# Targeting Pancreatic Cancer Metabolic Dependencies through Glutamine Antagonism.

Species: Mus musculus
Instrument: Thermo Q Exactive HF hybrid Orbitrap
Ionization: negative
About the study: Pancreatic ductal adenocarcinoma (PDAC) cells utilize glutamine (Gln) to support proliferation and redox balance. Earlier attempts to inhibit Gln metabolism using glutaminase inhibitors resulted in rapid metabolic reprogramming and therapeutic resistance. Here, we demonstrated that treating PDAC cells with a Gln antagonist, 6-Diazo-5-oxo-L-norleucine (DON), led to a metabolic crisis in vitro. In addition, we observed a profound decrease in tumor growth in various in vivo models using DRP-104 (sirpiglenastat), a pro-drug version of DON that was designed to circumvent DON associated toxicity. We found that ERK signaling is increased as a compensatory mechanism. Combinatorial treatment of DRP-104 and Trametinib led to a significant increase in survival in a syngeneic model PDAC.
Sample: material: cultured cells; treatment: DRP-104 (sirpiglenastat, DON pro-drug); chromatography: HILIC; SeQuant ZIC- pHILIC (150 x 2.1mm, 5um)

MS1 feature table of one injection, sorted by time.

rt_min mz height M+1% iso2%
2.34 241.0553 8.0e4 - -
2.34 871.5665 7.0e4 67 -
2.34 485.0670 6.2e4 - -
2.34 419.2551 6.2e4 - -
2.34 393.3725 6.1e4 38 -
2.34 91.0050 6.0e4 - -
2.34 697.2890 5.8e4 - -
2.34 165.0014 4.8e4 - -
2.34 945.3502 4.1e4 - -
2.34 374.2846 3.5e4 - -
2.34 744.5516 3.4e4 - -
2.34 729.2431 3.0e4 - -
2.38 335.2943 1.7e5 23 -
2.38 149.0082 1.6e5 - -
2.38 297.0461 1.5e5 - -
2.38 240.0584 1.2e5 - -
2.38 166.0393 9.7e4 - -
2.38 167.0365 7.7e4 - -
2.38 225.0241 6.2e4 - -
2.38 77.9620 6.1e4 - -
2.38 713.2651 4.8e4 - -
2.38 353.3412 4.8e4 - -
2.38 395.3885 3.9e4 - -
2.38 901.5754 3.0e4 - -
2.41 121.8733 1.7e5 - -
2.41 77.9738 1.6e5 - -
2.41 224.0270 1.3e5 - -
2.41 121.8283 9.5e4 - -
2.41 78.0074 9.5e4 - -
2.41 522.4871 8.8e4 - -
2.41 873.5457 6.6e4 - -
2.41 776.5518 5.6e4 - -
2.41 91.0363 5.5e4 - -
2.41 121.8954 5.2e4 - -
2.41 329.0458 4.8e4 - -
2.41 371.3520 4.4e4 - -
2.41 378.7439 2.6e4 - -
2.45 121.8299 1.8e5 - -
2.45 77.9846 1.4e5 - -
2.45 832.6042 1.2e5 - -
2.45 77.9726 1.1e5 - -
2.45 121.8077 8.3e4 - -
2.45 309.2215 8.2e4 - -
2.45 538.5195 8.2e4 - -
2.45 325.2736 7.0e4 - -
2.45 671.4632 6.6e4 - -
2.45 369.3363 6.3e4 - -
2.45 91.0382 6.1e4 - -
2.45 112.9842 4.9e4 - -
2.45 834.6194 4.1e4 - -
2.45 891.5832 4.0e4 - -
2.45 700.4991 3.7e4 - -
2.45 721.5002 3.5e4 - -
2.45 816.5716 2.9e4 - -
2.45 870.5836 2.7e4 - -
2.48 618.5801 1.6e5 - -
2.48 508.4719 1.5e5 29 -
2.48 305.2146 1.3e5 - -
2.48 355.2842 1.3e5 - -
2.48 764.5036 1.1e5 48 -
2.48 381.3150 8.9e4 - -
2.48 327.2892 8.6e4 - -
2.48 790.5208 8.6e4 - -
2.48 121.8974 8.3e4 - -
2.48 329.2686 7.0e4 - -
2.48 305.1517 6.9e4 - -
2.48 305.3442 5.9e4 - -
2.48 267.2686 5.5e4 - -
2.48 309.3784 5.3e4 - -
2.48 738.5059 5.1e4 - -
2.48 309.1813 5.0e4 - -
2.48 529.4605 4.8e4 - -
2.48 421.2253 4.7e4 - -
2.48 767.5402 4.4e4 - -
2.48 334.3106 3.5e4 - -
2.48 813.5448 3.4e4 - -
2.48 761.5425 3.3e4 - -
2.48 77.9714 3.1e4 - -
2.48 772.5463 2.8e4 - -
2.51 778.5563 1.6e5 - -
2.51 282.1645 1.5e5 - -
2.51 303.1359 1.5e5 - -
2.51 77.9857 1.4e5 - -
2.51 284.1796 1.3e5 - -
2.51 293.2472 1.2e5 - -
2.51 807.5917 1.2e5 - -
2.51 763.5578 1.1e5 61 -
2.51 297.2786 1.0e5 - -
2.51 77.9631 9.3e4 - -
2.51 319.2631 9.1e4 - -
2.51 254.2705 7.9e4 - -
2.51 256.1996 7.5e4 - -
2.51 339.2894 7.4e4 - -
2.51 311.2855 7.4e4 - -
2.51 802.5604 6.8e4 - -
2.51 319.1904 6.5e4 - -
2.51 698.5549 6.0e4 - -
2.51 645.4482 5.6e4 - -
2.51 830.5881 5.5e4 - -
2.51 828.5734 4.9e4 - -
2.51 280.1357 4.6e4 - -
2.51 806.5514 4.5e4 - -
2.51 282.1388 4.5e4 - -
2.51 121.8865 4.4e4 - -
2.51 562.5188 4.1e4 - -
2.51 915.5893 3.8e4 - -
2.51 284.3946 3.5e4 - -
2.54 253.2887 1.6e5 - -
2.54 121.8781 1.5e5 - -
2.54 249.1489 1.3e5 - -
2.54 890.5805 1.2e5 - -
2.54 77.9744 1.1e5 - -
2.54 121.8093 8.9e4 - -
2.54 749.5278 8.8e4 - -
2.54 673.4785 7.8e4 - -
2.54 121.8574 7.3e4 - -
2.54 361.2947 7.1e4 - -
2.54 121.8666 6.6e4 - -
2.54 842.5508 6.3e4 - -
2.54 77.9925 5.9e4 - -
2.54 121.8793 5.7e4 - -
2.54 776.5422 5.6e4 - -
2.54 93.7314 5.5e4 - -
2.54 255.1828 5.5e4 - -
2.54 322.1649 5.4e4 - -
2.54 875.5608 5.3e4 - -
2.54 77.9938 4.7e4 - -
2.54 539.5219 4.2e4 - -
2.54 401.3407 3.8e4 - -
2.54 121.7866 3.7e4 - -
2.57 277.2165 1.9e5 - -
2.57 291.1989 1.8e5 - -
2.57 77.9874 1.6e5 - -
2.57 220.0826 1.3e5 - -
2.57 78.0093 1.3e5 - -
2.57 77.9644 1.1e5 - -
2.57 291.2321 1.1e5 - -
2.57 278.1786 1.0e5 - -
2.57 374.1136 9.0e4 - -
2.57 766.5372 8.6e4 - -
2.57 315.1894 7.4e4 - -
2.57 619.5842 7.4e4 - -
2.57 387.3104 6.8e4 - -
2.57 370.2773 5.9e4 - -
2.57 849.6023 5.2e4 - -
2.57 279.1486 4.6e4 - -
2.57 216.6303 4.6e4 - -
2.57 507.2714 4.6e4 - -
2.57 555.2707 4.6e4 - -
2.57 171.0655 4.2e4 - -
2.57 307.1662 4.2e4 - -
2.57 77.9521 4.1e4 - -
2.57 78.0316 4.1e4 - -
2.57 77.9522 4.0e4 - -
2.57 285.1336 3.9e4 - -
2.57 255.0841 3.8e4 - -
2.61 77.9760 1.9e5 - -
2.61 299.2578 1.8e5 - -
2.61 525.3006 1.8e5 - -
2.61 77.9863 1.7e5 - -
2.61 487.4168 1.7e5 - -
2.61 227.1396 1.5e5 - -
2.61 77.9635 1.1e5 - -
2.61 742.5365 9.7e4 59 -
2.61 623.3187 9.6e4 - -
2.61 699.4931 8.7e4 - -
2.61 121.8102 8.1e4 - -
2.61 481.2556 7.3e4 - -
2.61 716.5205 7.1e4 - -
2.61 805.5764 7.0e4 - -
2.61 261.6449 6.8e4 - -
2.61 77.9915 6.8e4 - -
2.61 779.5604 6.7e4 - -
2.61 324.9923 6.4e4 - -
2.61 121.8620 6.4e4 - -
2.61 78.0008 5.9e4 - -
2.61 487.5944 5.9e4 - -
2.61 250.1441 5.8e4 - -
2.61 77.9897 5.7e4 - -
2.61 751.5449 5.6e4 - -
2.61 121.8699 5.3e4 - -
2.61 121.8830 5.2e4 - -
2.61 341.1919 5.1e4 - -
2.61 298.1552 5.0e4 - -
2.61 868.5686 4.2e4 - -
2.61 121.8486 4.0e4 - -
2.61 78.0025 3.7e4 - -
2.61 353.1992 3.3e4 - -
2.64 205.1587 1.9e5 - -
2.64 271.2271 1.7e5 - -
2.64 251.2007 1.6e5 - -
2.64 367.2838 1.5e5 - -
2.64 269.2116 1.5e5 - -
2.64 303.3273 1.5e5 - -
2.64 284.3545 1.4e5 - -
2.64 282.3364 1.4e5 - -
2.64 239.2370 1.2e5 - -
2.64 295.2268 1.2e5 - -
2.64 319.2267 1.1e5 - -
2.64 121.8338 1.1e5 - -
